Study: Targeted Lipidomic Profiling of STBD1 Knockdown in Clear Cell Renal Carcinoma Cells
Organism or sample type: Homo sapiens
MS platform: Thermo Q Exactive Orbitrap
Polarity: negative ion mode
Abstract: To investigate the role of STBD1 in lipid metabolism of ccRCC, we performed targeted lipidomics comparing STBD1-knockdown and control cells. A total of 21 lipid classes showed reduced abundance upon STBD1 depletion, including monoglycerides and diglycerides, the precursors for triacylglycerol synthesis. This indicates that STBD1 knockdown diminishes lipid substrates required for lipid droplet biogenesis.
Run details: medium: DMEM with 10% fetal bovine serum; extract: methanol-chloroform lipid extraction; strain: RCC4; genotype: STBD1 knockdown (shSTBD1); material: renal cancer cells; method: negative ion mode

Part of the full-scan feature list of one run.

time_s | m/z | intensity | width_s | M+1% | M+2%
634 | 956.5225 | 4.8e4 | 8 | - | -
634 | 798.5618 | 4.4e4 | 10 | - | -
634 | 746.5705 | 3.9e4 | 10 | - | -
634 | 878.5113 | 3.2e4 | 15 | - | -
634 | 797.5659 | 3.0e4 | 13 | - | -
634 | 335.8913 | 2.8e4 | 21 | - | -
634 | 1024.5083 | 2.4e4 | 10 | - | -
634 | 377.2729 | 2.3e4 | 41 | - | -
634 | 379.2689 | 2.2e4 | 112 | - | -
634 | 267.1966 | 2.1e4 | 28 | - | -
636 | 229.8739 | 5.6e4 | 57 | - | -
636 | 914.5501 | 4.5e4 | 8 | - | -
636 | 1515.1553 | 4.3e4 | 13 | - | -
636 | 886.5724 | 2.2e4 | 13 | - | -
636 | 325.2023 | 1.5e4 | 11 | - | -
637 | 958.5535 | 1.3e5 | 16 | 52 | 47
637 | 846.5622 | 1.2e5 | 10 | 49 | -
637 | 923.6478 | 6.0e4 | 15 | 44 | -
637 | 862.5577 | 5.5e4 | 10 | 50 | -
637 | 1540.1668 | 4.1e4 | 10 | 95 | -
637 | 1594.2002 | 3.1e4 | 11 | 105 | -
637 | 982.5354 | 2.8e4 | 13 | - | -
637 | 688.5288 | 2.6e4 | 6 | - | -
637 | 231.8709 | 2.3e4 | 57 | - | -
637 | 932.5639 | 2.0e4 | 16 | - | -
637 | 229.1807 | 1.5e4 | 13 | - | -
637 | 1083.5632 | 1.5e4 | 14 | - | -
639 | 206.9723 | 1.6e5 | 78 | - | -
639 | 1620.2157 | 1.4e5 | 10 | 108 | 45
639 | 962.5655 | 9.8e4 | 13 | 64 | -
639 | 773.5896 | 8.9e4 | 11 | 36 | -
639 | 1030.5520 | 8.4e4 | 15 | 58 | 19
639 | 1688.2038 | 7.5e4 | 10 | 127 | 70
639 | 239.9028 | 7.3e4 | 20 | - | -
639 | 916.5773 | 6.9e4 | 11 | - | -
639 | 1646.2312 | 5.3e4 | 8 | 106 | -
639 | 802.5977 | 5.0e4 | 8 | - | -
639 | 1014.5726 | 3.7e4 | 11 | 59 | -
639 | 1091.5218 | 3.4e4 | 15 | - | -
639 | 285.9086 | 3.3e4 | 37 | - | -
639 | 952.5622 | 3.2e4 | 10 | - | -
639 | 1566.1817 | 2.5e4 | 6 | 136 | -
639 | 299.9608 | 2.4e4 | 16 | - | -
639 | 331.1765 | 1.9e4 | 24 | - | -
639 | 209.0817 | 1.6e4 | 21 | - | -
640 | 836.5415 | 9.6e4 | 10 | - | -
640 | 256.9551 | 8.2e4 | 33 | - | -
640 | 361.1636 | 7.2e4 | 28 | - | -
640 | 917.5830 | 6.9e4 | 16 | 55 | -
640 | 848.5960 | 6.7e4 | 15 | - | -
640 | 1164.7604 | 6.1e4 | 7 | - | -
640 | 846.6026 | 5.5e4 | 7 | 45 | -
640 | 1756.1897 | 4.9e4 | 8 | 106 | 59
640 | 984.5626 | 4.0e4 | 16 | - | -
640 | 1715.2284 | 3.7e4 | 7 | - | -
640 | 799.6098 | 3.7e4 | 10 | - | -
640 | 1023.5345 | 3.2e4 | 10 | - | -
640 | 1130.5721 | 3.1e4 | 11 | - | -
640 | 208.2806 | 3.0e4 | 7 | - | -
640 | 1159.5083 | 2.5e4 | 11 | - | -
640 | 905.6140 | 2.3e4 | 7 | - | -
640 | 248.8101 | 2.2e4 | 15 | - | -
640 | 228.1603 | 2.2e4 | 15 | - | -
640 | 512.1669 | 1.7e4 | 13 | - | -
640 | 287.2228 | 1.4e4 | 20 | - | -
640 | 233.9305 | 1.2e4 | 11 | - | -
642 | 829.6454 | 1.3e5 | 23 | 64 | 14
642 | 994.5984 | 1.3e5 | 15 | 55 | 18
642 | 849.5980 | 1.2e5 | 15 | 46 | 21
642 | 1104.5569 | 1.1e5 | 16 | 58 | 20
642 | 1026.5415 | 7.0e4 | 18 | 62 | 65
642 | 946.5861 | 4.7e4 | 16 | 87 | -
642 | 985.5700 | 4.7e4 | 15 | 45 | -
642 | 738.5457 | 4.2e4 | 13 | 74 | -
642 | 884.5691 | 4.2e4 | 16 | 70 | -
642 | 897.6331 | 3.1e4 | 13 | - | -
642 | 247.9828 | 2.3e4 | 62 | - | -
642 | 227.0923 | 2.2e4 | 135 | - | -
642 | 875.6186 | 2.0e4 | 7 | - | -
642 | 1043.5294 | 1.9e4 | 10 | - | -
644 | 1172.5453 | 6.3e4 | 16 | 53 | -
644 | 1094.5293 | 5.5e4 | 11 | 33 | 37
644 | 1062.5862 | 5.4e4 | 18 | 55 | -
644 | 1166.5269 | 3.1e4 | 16 | 53 | -
644 | 306.9377 | 2.4e4 | 117 | - | -
644 | 249.1378 | 2.4e4 | 15 | - | -
644 | 215.0922 | 2.4e4 | 101 | - | -
644 | 471.3328 | 1.8e4 | 18 | - | -
644 | 1265.9818 | 1.8e4 | 20 | - | -
644 | 227.1650 | 1.3e4 | 26 | - | -
645 | 646.4609 | 1.0e5 | 8 | - | -
645 | 644.4626 | 9.6e4 | 8 | - | -
645 | 564.5362 | 9.6e4 | 8 | - | -
645 | 649.5525 | 7.1e4 | 8 | - | -
645 | 888.5740 | 6.9e4 | 8 | 57 | -
645 | 866.6532 | 6.0e4 | 11 | 60 | -
645 | 699.4301 | 5.7e4 | 7 | - | -
645 | 870.5633 | 5.4e4 | 7 | - | -
645 | 1098.5393 | 4.1e4 | 15 | - | -
645 | 1052.5483 | 2.8e4 | 13 | - | -
645 | 1162.5175 | 2.5e4 | 15 | - | -
645 | 938.5507 | 2.0e4 | 8 | - | -
645 | 230.9555 | 1.9e4 | 20 | - | -
645 | 299.0023 | 1.9e4 | 16 | - | -
645 | 255.1239 | 1.8e4 | 38 | - | -
645 | 226.9660 | 1.6e4 | 18 | - | -
645 | 205.9879 | 1.2e4 | 14 | - | -
647 | 1053.5571 | 3.5e4 | 7 | - | -
647 | 1240.5330 | 3.2e4 | 13 | - | -
647 | 931.6291 | 2.5e4 | 11 | - | -
647 | 439.8887 | 2.5e4 | 20 | - | -
647 | 873.5680 | 2.1e4 | 11 | - | -
647 | 362.9408 | 2.0e4 | 23 | - | -
647 | 217.8653 | 1.8e4 | 49 | - | -
647 | 371.9010 | 1.7e4 | 23 | - | -
647 | 826.5836 | 1.4e4 | 13 | - | -
649 | 1492.9258 | 1.3e5 | 7 | 82 | -
649 | 990.7114 | 6.7e4 | 7 | - | -
649 | 854.5149 | 6.0e4 | 7 | - | -
649 | 384.9355 | 6.0e4 | 13 | - | -
649 | 681.5115 | 3.2e4 | 16 | - | -
649 | 520.9102 | 2.9e4 | 8 | - | -
649 | 588.8986 | 2.3e4 | 7 | - | -
649 | 514.8931 | 2.0e4 | 7 | - | -
649 | 797.5498 | 1.8e4 | 7 | - | -
649 | 374.9066 | 1.7e4 | 7 | - | -
650 | 804.6135 | 1.3e5 | 15 | 57 | -
650 | 894.6287 | 9.0e4 | 10 | 48 | -
650 | 767.6079 | 4.5e4 | 10 | - | -
652 | 914.6030 | 1.4e5 | 6 | 85 | -
652 | 1603.8856 | 8.0e4 | 6 | - | -
652 | 688.5288 | 4.8e4 | 8 | - | -
652 | 487.3219 | 2.9e4 | 13 | - | -
652 | 241.1081 | 1.9e4 | 80 | - | -
652 | 833.7921 | 1.8e4 | 10 | - | -
652 | 251.0924 | 1.7e4 | 20 | - | -
654 | 820.5484 | 1.7e5 | 11 | 58 | -
654 | 1289.8459 | 1.2e5 | 8 | 78 | -
654 | 884.6384 | 1.1e5 | 18 | 57 | 19
654 | 421.2268 | 5.9e4 | 13 | - | -
654 | 1071.4582 | 3.8e4 | 10 | - | -
654 | 1381.8582 | 3.3e4 | 6 | - | -
654 | 281.2489 | 2.6e4 | 33 | - | -
654 | 208.0647 | 2.4e4 | 21 | - | -
654 | 431.2594 | 2.1e4 | 25 | - | -
654 | 489.2780 | 2.0e4 | 16 | - | -
654 | 237.1082 | 1.9e4 | 68 | - | -
654 | 214.1446 | 1.9e4 | 54 | - | -
654 | 299.2230 | 1.8e4 | 98 | - | -
654 | 345.1921 | 1.8e4 | 48 | - | -
654 | 222.1577 | 1.5e4 | 21 | - | -
655 | 874.5135 | 1.6e5 | 10 | 53 | -
655 | 782.5709 | 1.4e5 | 8 | 53 | -
655 | 626.5285 | 1.3e5 | 7 | - | -
655 | 906.5463 | 9.9e4 | 20 | 48 | 17
655 | 1580.0861 | 9.8e4 | 7 | 111 | -
655 | 653.5483 | 9.1e4 | 7 | - | -
655 | 938.4892 | 9.1e4 | 13 | 62 | 60
655 | 1084.4927 | 7.9e4 | 18 | 42 | -
655 | 1532.1623 | 7.7e4 | 7 | 73 | -
655 | 844.4807 | 7.6e4 | 8 | 59 | -
655 | 864.5082 | 7.2e4 | 8 | - | -
655 | 888.5360 | 6.9e4 | 11 | 42 | -
655 | 662.5730 | 6.8e4 | 7 | 45 | -
655 | 1516.1295 | 6.7e4 | 8 | - | -
655 | 1010.4886 | 6.3e4 | 13 | 76 | -
655 | 926.5221 | 6.3e4 | 10 | 50 | -
655 | 1648.0753 | 6.2e4 | 7 | 89 | -
655 | 1003.4691 | 5.3e4 | 8 | 72 | -
655 | 1538.1131 | 4.9e4 | 7 | - | -
655 | 897.5189 | 4.8e4 | 15 | 73 | -
655 | 896.5076 | 4.6e4 | 11 | - | -
655 | 1335.8500 | 4.6e4 | 7 | - | -
655 | 652.5426 | 3.8e4 | 8 | - | -
655 | 233.1029 | 3.1e4 | 101 | - | -
655 | 858.5362 | 3.0e4 | 7 | - | -
655 | 863.5627 | 2.9e4 | 16 | - | -
655 | 790.5580 | 2.9e4 | 8 | - | -
655 | 807.5530 | 2.8e4 | 11 | - | -
655 | 830.6292 | 2.8e4 | 18 | - | -
655 | 808.5504 | 2.8e4 | 15 | - | -
655 | 964.4959 | 2.7e4 | 15 | 84 | -
655 | 283.2644 | 2.6e4 | 28 | - | -
655 | 850.5198 | 2.4e4 | 23 | - | -
655 | 309.2075 | 2.1e4 | 30 | - | -
655 | 207.0661 | 1.9e4 | 13 | - | -
657 | 1016.5041 | 1.4e5 | 13 | 48 | 21
657 | 231.9314 | 1.2e5 | 86 | - | -
657 | 942.5006 | 1.0e5 | 11 | 62 | -
657 | 743.5546 | 9.3e4 | 8 | - | -
657 | 842.5298 | 8.3e4 | 10 | 60 | -
657 | 831.6608 | 8.3e4 | 12 | - | -
657 | 782.5322 | 7.4e4 | 12 | 39 | -
657 | 828.5224 | 5.8e4 | 13 | - | -
657 | 889.4788 | 4.9e4 | 8 | - | -
657 | 1078.4733 | 4.7e4 | 10 | 62 | -
657 | 1006.4758 | 4.1e4 | 16 | 100 | 78
657 | 1152.4801 | 3.6e4 | 16 | - | -
657 | 211.1337 | 3.6e4 | 33 | - | -
657 | 238.8914 | 3.6e4 | 16 | - | -
657 | 1093.7295 | 3.5e4 | 8 | - | -
657 | 946.4984 | 2.1e4 | 33 | - | -
657 | 221.0817 | 1.5e4 | 20 | - | -
659 | 1399.8054 | 1.4e5 | 8 | 69 | -
659 | 794.5716 | 1.3e5 | 13 | 67 | -
659 | 740.5614 | 7.6e4 | 18 | - | -
659 | 966.6344 | 6.9e4 | 7 | 79 | -
659 | 204.9400 | 5.6e4 | 85 | - | -
659 | 974.5341 | 5.4e4 | 21 | - | -
659 | 1016.7246 | 2.8e4 | 11 | - | -
659 | 1365.9750 | 2.4e4 | 49 | - | -
659 | 994.5097 | 1.7e4 | 8 | - | -
659 | 368.2678 | 1.6e4 | 21 | - | -
660 | 920.6445 | 1.3e5 | 8 | 56 | -
660 | 805.6481 | 6.6e4 | 10 | - | -
660 | 1467.7951 | 5.2e4 | 7 | - | -
660 | 802.5614 | 1.9e4 | 10 | - | -
660 | 988.6299 | 1.6e4 | 12 | - | -
660 | 766.7082 | 1.2e4 | 33 | - | -
662 | 761.5795 | 3.6e4 | 7 | - | -
662 | 1074.4637 | 2.4e4 | 8 | - | -
662 | 1042.5224 | 2.3e4 | 22 | - | -
664 | 975.5384 | 2.4e4 | 46 | - | -
664 | 858.6782 | 2.3e4 | 17 | - | -
664 | 958.5498 | 2.2e4 | 12 | - | -
664 | 840.7821 | 1.9e4 | 23 | 68 | -
664 | 850.8119 | 1.9e4 | 28 | - | -
664 | 1026.5395 | 1.6e4 | 12 | - | -
664 | 328.1689 | 1.5e4 | 10 | - | -
665 | 843.6624 | 1.1e5 | 8 | 54 | 16
665 | 675.5600 | 9.1e4 | 7 | - | -
665 | 219.8451 | 6.3e4 | 17 | - | -
665 | 666.5294 | 6.3e4 | 7 | - | -
665 | 911.6548 | 3.3e4 | 22 | 62 | -
665 | 325.8625 | 2.3e4 | 95 | - | -
665 | 1037.5731 | 2.2e4 | 12 | - | -
665 | 925.6635 | 1.5e4 | 8 | - | -
665 | 857.6115 | 1.4e4 | 15 | - | -
665 | 285.9088 | 1.2e4 | 13 | - | -
667 | 716.5579 | 1.0e5 | 22 | 50 | -
667 | 1219.8049 | 9.9e4 | 7 | 62 | 26
667 | 755.5797 | 6.5e4 | 13 | - | -
667 | 215.8682 | 2.9e4 | 117 | - | -
667 | 784.5460 | 2.3e4 | 18 | - | -
667 | 568.8404 | 2.0e4 | 23 | - | -
667 | 275.8798 | 2.0e4 | 54 | - | -
667 | 1173.8023 | 1.9e4 | 8 | - | -
667 | 401.9259 | 1.8e4 | 36 | - | -
667 | 714.8442 | 1.7e4 | 22 | - | -
667 | 443.8659 | 1.5e4 | 23 | - | -
667 | 322.9048 | 1.3e4 | 18 | - | -
667 | 299.9609 | 1.2e4 | 8 | - | -
669 | 820.6100 | 4.0e4 | 8 | 37 | -
669 | 864.5755 | 3.7e4 | 52 | 59 | -
669 | 932.5625 | 2.2e4 | 7 | - | -
669 | 817.6493 | 2.2e4 | 10 | - | -
669 | 444.8914 | 2.1e4 | 25 | - | -
669 | 718.8563 | 1.7e4 | 20 | - | -
669 | 742.5750 | 1.6e4 | 31 | - | -
669 | 298.8877 | 1.5e4 | 22 | - | -
669 | 209.0818 | 1.4e4 | 17 | - | -
669 | 859.5877 | 1.4e4 | 20 | - | -
669 | 873.5682 | 1.3e4 | 8 | - | -
670 | 919.6290 | 1.2e5 | 15 | - | -
670 | 931.6768 | 9.5e4 | 8 | 59 | -
670 | 648.4765 | 8.0e4 | 7 | - | -
670 | 646.4788 | 7.6e4 | 8 | - | -
670 | 599.5298 | 5.2e4 | 8 | - | -
670 | 892.6436 | 3.4e4 | 20 | 53 | -
670 | 248.9837 | 2.8e4 | 52 | - | -
670 | 732.5557 | 1.9e4 | 8 | - | -
670 | 322.9143 | 1.9e4 | 22 | - | -
670 | 982.5365 | 1.8e4 | 18 | - | -
672 | 846.6243 | 1.6e5 | 17 | 50 | 14
672 | 678.5608 | 1.5e5 | 10 | 45 | -
672 | 1236.7373 | 1.2e5 | 7 | 58 | 44
672 | 802.5722 | 1.1e5 | 7 | 54 | -
672 | 609.5580 | 1.1e5 | 8 | 34 | -
672 | 1132.7731 | 9.0e4 | 8 | - | -
672 | 1382.7406 | 7.2e4 | 8 | 56 | -
672 | 705.5795 | 6.7e4 | 7 | 41 | -
672 | 846.5649 | 6.3e4 | 10 | 46 | -
672 | 1304.7232 | 4.6e4 | 7 | - | -
672 | 1306.7230 | 3.0e4 | 7 | - | -
672 | 723.5376 | 3.0e4 | 7 | - | -
672 | 626.5487 | 2.8e4 | 7 | - | -
672 | 914.5521 | 2.3e4 | 10 | 83 | -
672 | 915.6147 | 2.2e4 | 12 | - | -
672 | 987.6170 | 2.0e4 | 12 | - | -
672 | 222.8779 | 1.7e4 | 35 | - | -
672 | 936.6703 | 1.4e4 | 12 | - | -
672 | 220.8772 | 1.3e4 | 13 | - | -
673 | 1536.9125 | 5.6e4 | 7 | 85 | -
673 | 888.5359 | 4.4e4 | 8 | - | -
673 | 638.5740 | 4.3e4 | 8 | - | -
673 | 821.5525 | 3.5e4 | 8 | - | -
673 | 868.6451 | 2.3e4 | 33 | - | -
673 | 628.5450 | 2.1e4 | 8 | - | -
673 | 898.5797 | 2.0e4 | 41 | - | -
673 | 304.9145 | 1.3e4 | 17 | - | -
673 | 982.5989 | 1.3e4 | 13 | - | -
675 | 1220.7496 | 1.6e5 | 8 | 64 | -
675 | 1142.7346 | 1.2e5 | 8 | 58 | 53
675 | 872.6391 | 9.3e4 | 12 | 52 | -
675 | 896.6439 | 9.1e4 | 7 | - | -
675 | 916.6196 | 6.4e4 | 7 | - | -
675 | 894.6599 | 5.6e4 | 26 | 56 | -
675 | 884.6009 | 5.5e4 | 18 | 52 | -
675 | 942.6343 | 5.2e4 | 5 | - | -
675 | 952.5868 | 3.3e4 | 15 | 41 | -
675 | 878.5126 | 2.1e4 | 30 | - | -
675 | 498.9150 | 1.6e4 | 22 | - | -
675 | 341.2700 | 1.3e4 | 23 | - | -
675 | 1020.5744 | 1.3e4 | 13 | - | -
675 | 300.9024 | 1.3e4 | 25 | - | -
675 | 521.9139 | 1.2e4 | 17 | - | -
677 | 794.6177 | 1.5e5 | 16 | 35 | -
677 | 870.6292 | 1.3e5 | 7 | 52 | -
677 | 1333.8339 | 8.0e4 | 7 | 68 | -
677 | 1288.7367 | 5.5e4 | 7 | 63 | -
677 | 682.6001 | 3.6e4 | 10 | - | -
677 | 507.8763 | 1.8e4 | 26 | - | -
677 | 457.3176 | 1.3e4 | 13 | - | -
677 | 362.1670 | 1.2e4 | 17 | - | -
678 | 940.5671 | 8.8e4 | 8 | 68 | 23
678 | 945.6443 | 5.2e4 | 13 | 63 | -
678 | 930.5374 | 2.3e4 | 7 | - | -
678 | 672.5710 | 2.0e4 | 7 | - | -
678 | 376.9040 | 1.9e4 | 28 | - | -
678 | 512.8790 | 1.5e4 | 26 | - | -
680 | 1008.5541 | 5.7e4 | 10 | 68 | -
680 | 820.5876 | 3.9e4 | 7 | - | -
680 | 862.5512 | 3.3e4 | 7 | - | -
680 | 1076.5422 | 2.8e4 | 7 | - | -
680 | 257.8194 | 2.2e4 | 13 | - | -
680 | 255.8223 | 1.6e4 | 10 | - | -
680 | 205.8395 | 1.4e4 | 10 | - | -
682 | 624.5580 | 1.1e5 | 8 | - | -
682 | 614.5291 | 8.9e4 | 7 | - | -
682 | 928.5873 | 8.9e4 | 15 | 50 | -
682 | 1064.5622 | 2.8e4 | 13 | 53 | -
682 | 850.5703 | 2.7e4 | 15 | 60 | -
682 | 741.5637 | 2.2e4 | 33 | - | -
682 | 1132.5509 | 2.2e4 | 7 | - | -
682 | 500.8532 | 1.6e4 | 25 | - | -
682 | 469.9137 | 1.4e4 | 18 | - | -
682 | 580.8670 | 1.3e4 | 25 | - | -
682 | 289.8860 | 1.2e4 | 8 | - | -
683 | 780.5931 | 1.1e5 | 10 | 62 | 32
683 | 908.6453 | 9.5e4 | 8 | 63 | -
683 | 857.6447 | 6.1e4 | 5 | - | -
683 | 986.5478 | 2.4e4 | 8 | - | -
683 | 1013.5636 | 1.8e4 | 7 | - | -
683 | 432.8657 | 1.7e4 | 23 | - | -
683 | 254.9169 | 1.4e4 | 8 | - | -
685 | 862.6553 | 1.4e5 | 7 | 49 | 39
685 | 940.6707 | 6.1e4 | 7 | - | -
685 | 808.6029 | 5.5e4 | 21 | 62 | -
685 | 996.5748 | 5.1e4 | 13 | 55 | -
685 | 838.5202 | 5.1e4 | 8 | 51 | -
685 | 876.5864 | 4.2e4 | 16 | 66 | 54
685 | 906.5069 | 3.3e4 | 6 | - | -
685 | 918.5585 | 2.7e4 | 15 | - | -
685 | 1090.5782 | 2.5e4 | 19 | - | -
685 | 944.5752 | 2.5e4 | 11 | - | -
685 | 856.6794 | 2.3e4 | 11 | - | -
685 | 217.8653 | 2.0e4 | 52 | - | -
685 | 640.8403 | 1.6e4 | 8 | - | -
685 | 1158.5643 | 1.5e4 | 8 | - | -
685 | 255.1239 | 1.4e4 | 31 | - | -
685 | 732.5917 | 1.4e4 | 8 | - | -
687 | 814.6422 | 1.4e5 | 8 | 56 | -
687 | 770.5323 | 1.1e5 | 10 | 46 | -
687 | 846.6699 | 1.1e5 | 6 | 61 | -
687 | 784.5864 | 1.0e5 | 13 | 50 | -
687 | 954.6009 | 9.5e4 | 18 | 56 | -
687 | 1022.5910 | 5.6e4 | 16 | 52 | -
687 | 852.5733 | 3.3e4 | 13 | 41 | -
687 | 826.5610 | 3.2e4 | 19 | 56 | -
687 | 829.6063 | 2.6e4 | 10 | - | -
687 | 920.5608 | 1.7e4 | 21 | - | -
687 | 299.9194 | 1.6e4 | 32 | - | -
687 | 315.8338 | 1.4e4 | 12 | - | -
688 | 796.5864 | 1.4e5 | 10 | - | -
688 | 676.5889 | 1.0e5 | 8 | - | -
688 | 666.5604 | 7.1e4 | 6 | - | -
688 | 1277.8468 | 5.1e4 | 6 | - | -
688 | 822.5645 | 4.6e4 | 23 | - | -
688 | 269.1553 | 2.8e4 | 124 | - | -
688 | 758.6053 | 2.2e4 | 15 | - | -
688 | 922.6607 | 2.2e4 | 11 | - | -
688 | 894.5466 | 2.1e4 | 10 | - | -
688 | 253.1446 | 1.4e4 | 28 | - | -
690 | 854.6736 | 1.6e5 | 13 | 45 | -
690 | 1074.6838 | 1.4e5 | 6 | 68 | 50
690 | 1033.7167 | 1.2e5 | 6 | 72 | -
690 | 844.6436 | 1.2e5 | 19 | 61 | -
690 | 854.5073 | 9.7e4 | 11 | 61 | 47
690 | 1220.6862 | 9.0e4 | 6 | 79 | -
690 | 1701.2899 | 8.5e4 | 6 | - | -
